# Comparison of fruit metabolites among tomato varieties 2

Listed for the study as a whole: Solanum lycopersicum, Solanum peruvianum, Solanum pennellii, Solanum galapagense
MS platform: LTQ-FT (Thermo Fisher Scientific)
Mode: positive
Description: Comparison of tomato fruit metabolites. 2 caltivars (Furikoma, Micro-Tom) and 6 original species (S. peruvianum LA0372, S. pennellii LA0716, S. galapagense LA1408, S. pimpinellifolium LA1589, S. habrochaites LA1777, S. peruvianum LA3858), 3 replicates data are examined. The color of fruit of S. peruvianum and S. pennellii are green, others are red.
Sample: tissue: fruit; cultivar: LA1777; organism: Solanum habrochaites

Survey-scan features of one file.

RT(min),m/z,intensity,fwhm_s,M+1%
26.84,810.374,1.2e4,70,-
26.91,540.604,1.5e4,42,84
26.94,143.118,1.2e4,30,-
26.94,359.748,1.1e4,18,-
26.97,810.934,1.4e4,38,-
27.00,198.185,1.3e4,10,-
27.00,539.623,1.1e4,24,-
27.00,541.614,8.2e3,18,-
27.04,309.998,1.4e4,10,-
27.07,235.182,3.0e4,10,-
27.07,269.814,9.3e3,29,-
27.07,1118.685,7.9e3,56,-
27.07,195.088,7.7e3,15,-
27.10,545.943,1.2e4,23,-
27.14,142.097,6.1e4,21,-
27.14,539.612,9.7e3,22,-
27.14,1123.637,7.1e3,14,-
27.14,1102.665,4.8e3,17,-
27.17,541.281,2.5e4,47,-
27.17,380.036,1.5e4,15,-
27.17,810.447,5.5e3,22,-
27.31,381.035,2.2e4,55,-
27.31,470.357,1.5e4,25,-
27.31,143.060,5.7e3,21,-
27.35,143.118,1.2e4,19,-
27.45,539.603,1.0e4,33,-
27.45,1495.763,8.0e3,19,-
27.49,249.206,3.0e4,17,-
27.49,381.035,1.9e4,8,-
27.52,540.938,1.1e4,21,-
27.59,142.098,6.4e4,8,-
27.63,207.159,1.4e4,78,-
27.63,1147.086,1.0e4,8,-
27.63,215.847,8.3e3,21,-
27.66,539.619,1.4e4,48,-
27.66,143.118,1.2e4,25,-
27.66,269.810,1.1e4,50,-
27.66,834.406,8.3e3,35,-
27.66,199.029,7.5e3,31,-
27.70,224.186,1.6e4,21,-
27.70,376.046,1.1e4,19,-
27.70,294.264,9.1e3,35,-
27.70,377.036,8.7e3,13,-
27.70,377.046,5.8e3,50,-
27.73,1125.682,1.1e4,21,-
27.73,810.934,1.0e4,38,-
27.73,579.270,4.8e3,17,-
27.80,469.353,3.5e4,91,30
27.80,539.631,1.1e4,17,-
27.84,309.998,1.9e4,90,-
27.84,198.185,1.7e4,73,-
27.84,224.186,1.5e4,10,-
27.87,236.114,1.0e4,17,-
27.94,249.206,3.0e4,38,-
27.94,379.043,6.7e3,16,-
27.98,1495.770,1.1e4,14,-
28.01,1118.686,7.6e3,90,-
28.04,209.154,9.9e3,10,-
28.04,545.944,9.4e3,21,-
28.04,810.948,7.2e3,27,-
28.08,1120.727,9.9e3,40,-
28.15,376.042,3.8e4,33,-
28.15,540.938,1.1e4,23,-
28.18,381.035,2.5e4,103,-
28.18,224.186,1.9e4,67,-
28.18,382.029,1.8e4,113,-
28.18,378.025,1.7e4,21,-
28.18,810.374,1.4e4,203,-
28.18,780.554,8.5e3,29,-
28.18,811.436,6.6e3,33,-
28.18,540.955,5.9e3,33,-
28.22,376.029,1.5e4,19,-
28.22,1123.641,1.0e4,35,-
28.25,239.212,1.6e4,48,-
28.32,377.046,7.4e3,57,-
28.32,540.621,6.0e3,17,-
28.36,143.118,1.2e4,94,-
28.39,540.604,1.6e4,25,-
28.39,469.344,7.3e3,13,-
28.39,378.066,4.8e3,10,-
28.43,249.206,3.0e4,65,-
28.46,541.615,1.1e4,52,-
28.50,1101.729,5.8e3,13,-
28.57,142.097,6.5e4,76,11
28.57,610.302,7.8e3,32,-
28.60,818.394,7.0e3,23,-
28.64,812.421,1.4e4,15,-
28.67,470.356,8.3e3,15,-
28.67,811.375,5.3e3,23,-
28.71,378.038,4.0e4,131,-
28.71,382.029,1.8e4,110,-
28.71,546.278,8.4e3,42,-
28.71,1119.691,6.2e3,19,-
28.74,359.749,1.2e4,71,-
28.74,1123.641,7.6e3,36,-
28.78,810.874,1.3e4,104,-
28.78,551.853,6.1e3,21,-
28.81,810.397,4.3e4,36,-
28.81,541.274,1.1e4,36,-
28.88,239.212,1.4e4,15,-
28.88,324.207,8.4e3,19,-
28.95,195.088,7.1e3,32,-
28.95,311.995,7.0e3,8,-
28.99,236.184,6.3e4,28,-
28.99,198.185,1.5e4,19,-
28.99,609.240,8.0e3,32,-
29.02,469.354,3.6e4,48,-
29.02,540.938,1.4e4,67,-
29.02,294.264,7.5e3,19,-
29.06,539.615,1.3e4,8,-
29.06,545.944,1.1e4,30,-
29.06,714.552,9.9e3,36,-
29.13,611.274,6.4e3,17,-
29.17,539.615,1.4e4,33,-
29.17,269.812,1.3e4,78,-
29.17,470.357,1.2e4,46,-
29.20,244.191,5.3e4,6,-
29.20,378.039,3.0e4,13,-
29.20,359.742,1.3e4,17,-
29.27,235.182,4.1e4,12,-
29.27,540.604,2.1e4,54,-
29.27,224.186,1.5e4,19,-
29.27,236.177,4.7e3,27,-
29.30,541.281,2.9e4,107,-
29.30,308.001,1.8e4,176,-
29.30,309.998,1.5e4,55,-
29.30,198.185,1.2e4,31,-
29.30,324.207,1.0e4,23,-
29.30,540.621,7.0e3,31,80
29.33,810.448,8.4e3,108,-
29.37,359.749,1.1e4,72,-
29.41,545.944,9.7e3,15,-
29.41,541.616,9.4e3,67,-
29.44,612.208,6.7e3,23,-
29.48,266.233,4.2e4,223,-
29.48,249.206,2.8e4,27,-
29.48,239.212,1.6e4,70,-
29.48,207.159,1.2e4,48,-
29.51,810.397,4.2e4,51,-
29.51,810.432,1.5e4,185,-
29.51,1495.767,9.9e3,8,-
29.51,379.032,4.8e3,15,-
29.55,783.555,5.5e3,13,-
29.58,1125.684,9.2e3,21,-
29.58,359.745,9.1e3,44,-
29.62,1103.701,1.9e4,91,-
29.69,224.186,1.5e4,23,-
29.69,541.275,7.5e3,27,-
29.72,811.401,1.9e4,17,-
29.72,539.618,1.6e4,34,-
29.72,1101.730,6.8e3,12,-
29.79,249.206,3.0e4,32,-
29.90,1102.665,8.5e3,26,-
29.93,625.254,2.0e4,15,-
29.97,142.097,5.6e4,47,-
29.97,269.809,9.7e3,51,-
30.04,378.038,3.5e4,40,-
30.04,469.353,3.3e4,15,-
30.04,324.207,8.0e3,17,-
30.07,810.900,3.4e4,27,-
30.11,359.741,1.2e4,13,-
30.11,810.874,1.2e4,30,-
30.11,1123.640,8.4e3,87,-
30.11,377.045,6.7e3,46,-
30.15,236.184,6.6e4,24,-
30.15,198.185,1.4e4,42,-
30.15,611.272,5.6e3,23,-
30.18,1495.758,1.3e4,44,-
30.22,377.036,7.7e3,54,-
30.25,382.029,1.6e4,27,-
30.29,540.939,1.0e4,15,-
30.32,317.287,3.5e4,6,-
30.32,249.206,3.0e4,26,-
30.32,266.230,5.6e3,23,-
30.35,316.278,1.3e4,11,-
30.38,394.309,1.0e4,19,-
30.41,239.212,1.5e4,23,-
30.44,715.554,5.8e3,17,-
30.47,142.097,5.4e4,9,-
30.47,541.616,1.3e4,18,-
30.50,142.098,5.3e4,9,-
30.59,249.206,2.6e4,20,-
30.59,1118.686,1.2e4,48,-
30.59,1102.663,9.8e3,18,-
30.59,758.550,8.9e3,18,-
30.66,207.159,1.2e4,92,-
30.70,810.398,4.1e4,18,100
30.70,309.998,1.8e4,111,-
30.70,198.185,1.6e4,46,-
30.70,230.248,1.3e4,8,-
30.70,359.749,1.1e4,14,-
30.73,215.850,1.1e4,26,-
30.76,235.182,4.3e4,10,-
30.76,378.039,3.5e4,8,-
30.76,224.186,1.6e4,187,-
30.76,435.250,9.0e3,16,-
30.79,142.098,5.4e4,41,-
30.79,249.206,2.6e4,16,-
30.79,269.808,9.4e3,32,-
30.83,810.875,9.9e3,16,-
